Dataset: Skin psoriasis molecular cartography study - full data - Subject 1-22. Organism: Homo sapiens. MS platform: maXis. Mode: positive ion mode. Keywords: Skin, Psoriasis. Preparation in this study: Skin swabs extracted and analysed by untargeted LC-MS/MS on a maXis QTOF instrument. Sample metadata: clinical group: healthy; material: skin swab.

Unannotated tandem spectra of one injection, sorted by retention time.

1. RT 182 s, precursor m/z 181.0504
# ++++ (over 60%)
181.052
# ++ (5 to 25%)
84.962; 109.104; 116.928; 135.079

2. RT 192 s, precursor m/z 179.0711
# ++++ (over 60%)
139.963; 147.046; 161.063
# +++ (25 to 60%)
119.053

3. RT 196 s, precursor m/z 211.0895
# ++++ (over 60%)
168.074
# +++ (25 to 60%)
109.108; 125.985; 135.117; 168.956; 176.151; 193.120; 193.156
# ++ (5 to 25%)
123.075

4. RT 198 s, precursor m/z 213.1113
# ++++ (over 60%)
213.108
# ++ (5 to 25%)
143.996; 171.044; 193.952; 195.115

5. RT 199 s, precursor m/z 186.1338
# ++++ (over 60%)
163.114
# +++ (25 to 60%)
181.131; 181.956
# ++ (5 to 25%)
97.063; 125.030; 127.091; 145.102; 160.005; 164.121; 170.828

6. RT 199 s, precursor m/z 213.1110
# ++++ (over 60%)
213.108
# +++ (25 to 60%)
162.008
# ++ (5 to 25%)
108.918; 126.090; 126.994; 167.022; 167.829; 195.018

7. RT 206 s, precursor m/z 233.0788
# ++++ (over 60%)
233.076
# ++ (5 to 25%)
86.098; 136.084; 197.121

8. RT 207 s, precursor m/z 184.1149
# ++++ (over 60%)
161.097; 184.114
# ++ (5 to 25%)
101.041; 131.978; 141.958; 142.957; 143.960; 156.135; 159.973; 163.121; 164.072; 179.104; 181.121

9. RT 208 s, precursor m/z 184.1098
# ++++ (over 60%)
141.960; 161.101; 163.116
# +++ (25 to 60%)
77.004; 115.063; 159.970; 179.106; 180.116
# ++ (5 to 25%)
117.980; 124.034; 132.976; 133.065; 143.998; 144.091; 161.976; 165.119; 177.975; 179.953; 179.984

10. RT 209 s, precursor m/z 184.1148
# ++++ (over 60%)
161.099; 184.114
# ++ (5 to 25%)
85.099; 91.958; 96.016; 124.034; 143.093; 159.971; 162.094; 163.090; 166.123; 179.103; 180.117; 181.129

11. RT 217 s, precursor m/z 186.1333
# ++++ (over 60%)
163.114
# +++ (25 to 60%)
181.120
# ++ (5 to 25%)
93.033; 95.011; 119.956; 126.057; 127.093; 145.155; 146.104; 161.910; 164.120; 169.092; 180.974; 181.146; 182.123
# + (up to 5%)
97.907

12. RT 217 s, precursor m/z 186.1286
# ++++ (over 60%)
163.112; 181.127; 186.129
# +++ (25 to 60%)
127.097
# ++ (5 to 25%)
93.037; 140.101; 145.105; 164.109; 181.951

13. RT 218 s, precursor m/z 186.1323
# ++++ (over 60%)
163.115; 181.122; 186.131
# ++ (5 to 25%)
121.065; 143.065; 145.100; 163.942; 164.118; 168.062; 169.083; 169.121; 172.056; 179.959; 182.112; 182.129
# + (up to 5%)
127.096

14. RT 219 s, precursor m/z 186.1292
# ++++ (over 60%)
163.115
# +++ (25 to 60%)
145.106; 181.129; 186.132
# ++ (5 to 25%)
85.046; 93.035; 125.038; 127.098; 180.020; 182.130

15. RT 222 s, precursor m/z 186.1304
# ++++ (over 60%)
163.114
# +++ (25 to 60%)
186.132
# ++ (5 to 25%)
99.063; 162.104; 181.124; 183.144
# + (up to 5%)
121.065; 125.032; 135.990; 145.101; 175.023

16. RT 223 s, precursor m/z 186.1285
# ++++ (over 60%)
163.114; 186.129
# +++ (25 to 60%)
181.124
# ++ (5 to 25%)
79.022; 85.097; 145.109; 153.052; 162.005; 163.156; 164.114; 182.132
# + (up to 5%)
183.122

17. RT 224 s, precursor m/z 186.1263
# ++++ (over 60%)
163.112
# +++ (25 to 60%)
181.125
# ++ (5 to 25%)
107.052; 127.092; 143.089; 146.104; 164.119; 167.068; 181.010
# + (up to 5%)
145.109; 167.992; 181.950

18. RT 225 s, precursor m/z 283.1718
# ++++ (over 60%)
107.046; 139.110; 177.162; 208.035; 266.251
# +++ (25 to 60%)
190.177; 217.082; 242.115
# ++ (5 to 25%)
245.113; 265.192

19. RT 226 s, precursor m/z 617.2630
# ++++ (over 60%)
229.039; 231.066; 252.040; 270.912; 313.206; 380.949; 389.151; 411.974; 440.959; 540.046; 542.047; 614.763
# +++ (25 to 60%)
193.087; 266.169; 414.889; 465.117; 467.126; 552.036

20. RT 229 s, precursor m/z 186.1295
# ++++ (over 60%)
163.116; 186.129
# +++ (25 to 60%)
181.127
# ++ (5 to 25%)
79.019; 125.038; 127.090; 145.099; 146.114; 147.080; 157.094; 164.122; 181.955
# + (up to 5%)
182.124

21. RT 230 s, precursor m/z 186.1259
# ++++ (over 60%)
163.116
# +++ (25 to 60%)
181.126
# ++ (5 to 25%)
85.065; 95.016; 121.067; 163.967; 164.122; 182.132
# + (up to 5%)
75.027; 145.105; 145.930; 170.087; 181.946

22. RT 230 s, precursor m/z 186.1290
# ++++ (over 60%)
163.115
# +++ (25 to 60%)
181.126; 186.132
# ++ (5 to 25%)
145.099; 161.091; 171.134; 182.949
# + (up to 5%)
75.023; 89.045; 144.988; 146.106

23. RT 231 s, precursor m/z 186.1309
# ++++ (over 60%)
163.114; 186.130
# ++ (5 to 25%)
127.093; 145.102; 163.177; 164.115; 181.126
# + (up to 5%)
97.031; 182.131

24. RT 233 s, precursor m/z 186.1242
# ++++ (over 60%)
163.113
# +++ (25 to 60%)
145.106; 181.125
# ++ (5 to 25%)
99.063; 103.056; 109.062; 127.093; 137.021; 154.063; 164.115; 165.118; 182.126

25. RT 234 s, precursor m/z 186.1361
# ++++ (over 60%)
163.114; 181.124
# ++ (5 to 25%)
79.023; 84.044; 107.053; 121.065; 127.094; 128.093; 145.105; 167.104; 177.015
# + (up to 5%)
169.124; 182.129; 183.129

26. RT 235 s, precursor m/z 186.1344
# ++++ (over 60%)
163.114
# +++ (25 to 60%)
181.127
# ++ (5 to 25%)
145.105; 164.113; 169.087
# + (up to 5%)
75.028; 128.096; 143.962; 161.100; 167.099

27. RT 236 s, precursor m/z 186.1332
# ++++ (over 60%)
163.115; 186.130
# +++ (25 to 60%)
181.124
# ++ (5 to 25%)
75.028; 93.036; 127.095; 145.103; 164.120; 182.121
# + (up to 5%)
103.056; 165.112; 179.960

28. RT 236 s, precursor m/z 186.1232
# ++++ (over 60%)
163.114
# ++ (5 to 25%)
127.093; 145.102; 164.115; 181.126
# + (up to 5%)
125.067; 180.018; 182.127

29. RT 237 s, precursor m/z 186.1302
# ++++ (over 60%)
163.115
# +++ (25 to 60%)
181.124; 186.130
# ++ (5 to 25%)
145.104; 164.117; 182.130
# + (up to 5%)
93.036; 135.081

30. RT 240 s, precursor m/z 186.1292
# ++++ (over 60%)
163.116; 186.129
# ++ (5 to 25%)
145.103; 164.117; 181.126
# + (up to 5%)
127.094; 167.105

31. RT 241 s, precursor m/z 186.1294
# ++++ (over 60%)
163.114; 181.124; 186.132
# ++ (5 to 25%)
127.095; 145.105
# + (up to 5%)
75.030; 95.018; 141.936; 164.118

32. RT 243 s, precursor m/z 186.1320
# ++++ (over 60%)
163.114; 186.131
# +++ (25 to 60%)
181.126
# ++ (5 to 25%)
107.051; 145.107; 164.124
# + (up to 5%)
85.043; 89.040

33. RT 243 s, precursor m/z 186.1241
# ++++ (over 60%)
163.114
# +++ (25 to 60%)
181.126
# ++ (5 to 25%)
77.004; 145.104; 164.118; 181.950
# + (up to 5%)
83.086; 107.054; 113.843; 163.944

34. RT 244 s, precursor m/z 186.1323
# ++++ (over 60%)
163.115; 186.130
# +++ (25 to 60%)
181.125
# ++ (5 to 25%)
127.092; 145.103; 164.122
# + (up to 5%)
180.016; 182.127

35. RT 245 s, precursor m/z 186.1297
# ++++ (over 60%)
163.116; 186.129
# +++ (25 to 60%)
181.124
# ++ (5 to 25%)
127.095; 145.103; 164.112
# + (up to 5%)
84.958

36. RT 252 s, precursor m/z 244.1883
# ++++ (over 60%)
226.182
# +++ (25 to 60%)
97.108
# ++ (5 to 25%)
132.974; 179.147; 181.157; 196.954; 226.219

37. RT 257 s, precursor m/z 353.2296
# ++++ (over 60%)
353.228
# ++ (5 to 25%)
124.098; 139.079; 141.123; 147.117; 201.066; 263.077; 293.122; 351.199
# + (up to 5%)
313.289; 315.108; 329.317

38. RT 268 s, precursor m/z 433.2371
# ++++ (over 60%)
415.231
# +++ (25 to 60%)
227.129; 245.137
# ++ (5 to 25%)
132.100; 171.100; 231.135; 235.167; 237.106; 243.082; 246.142; 271.121; 314.991; 335.263; 375.238; 379.106; 397.223; 398.221; 399.089; 399.121; 416.237; 433.235
# + (up to 5%)
377.014

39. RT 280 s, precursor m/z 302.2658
# ++++ (over 60%)
266.248
# +++ (25 to 60%)
113.059; 183.176; 236.236; 284.253
# ++ (5 to 25%)
101.057; 219.209; 223.166; 265.246; 281.060; 285.256; 287.150
# + (up to 5%)
251.092

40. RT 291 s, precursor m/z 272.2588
# ++++ (over 60%)
254.250
# +++ (25 to 60%)
255.259
# ++ (5 to 25%)
223.003; 223.079; 255.161
# + (up to 5%)
255.202
